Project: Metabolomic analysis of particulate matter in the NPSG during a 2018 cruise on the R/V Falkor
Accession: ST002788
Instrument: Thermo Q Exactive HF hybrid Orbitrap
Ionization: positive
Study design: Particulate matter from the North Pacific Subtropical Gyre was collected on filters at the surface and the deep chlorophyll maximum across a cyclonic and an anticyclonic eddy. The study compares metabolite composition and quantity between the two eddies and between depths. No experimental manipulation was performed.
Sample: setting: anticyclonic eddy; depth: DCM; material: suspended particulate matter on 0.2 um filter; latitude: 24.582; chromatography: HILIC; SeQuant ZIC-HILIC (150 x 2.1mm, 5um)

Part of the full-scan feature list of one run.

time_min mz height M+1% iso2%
9.84 225.207 7.4e4 - -
9.84 152.036 5.4e4 - -
9.85 258.134 8.4e4 - -
9.85 154.123 7.9e4 - -
9.85 225.149 5.7e4 - -
9.85 128.071 5.6e4 - -
9.85 137.060 5.3e4 - -
9.85 179.143 5.1e4 - -
9.85 183.113 4.5e4 - -
9.87 172.097 6.8e4 - -
9.87 173.117 4.7e4 - -
9.90 228.123 9.5e4 - -
9.90 111.069 6.9e4 - -
9.90 214.144 6.1e4 - -
9.90 167.143 4.5e4 - -
9.92 352.197 7.6e4 - -
9.92 171.077 5.9e4 - -
9.93 84.045 2.4e5 - -
9.93 166.071 2.0e5 - -
9.93 153.055 1.3e5 - -
9.93 286.113 1.2e5 - -
9.93 183.138 5.8e4 - -
9.93 152.047 5.3e4 - -
9.93 123.007 5.1e4 - -
9.93 207.138 5.0e4 - -
9.93 273.170 4.9e4 - -
9.93 152.082 4.6e4 - -
9.93 247.167 4.1e4 - -
9.93 410.239 4.1e4 - -
9.95 276.144 1.5e5 - -
9.95 97.040 7.3e4 - -
9.95 366.212 6.9e4 - -
9.95 140.082 4.8e4 - -
9.95 207.102 4.5e4 - -
9.95 140.015 4.4e4 - -
9.96 202.108 1.3e5 - -
9.96 229.107 5.4e4 - -
9.98 60.058 8.4e4 - -
9.98 394.244 6.4e4 - -
9.98 226.108 6.3e4 - -
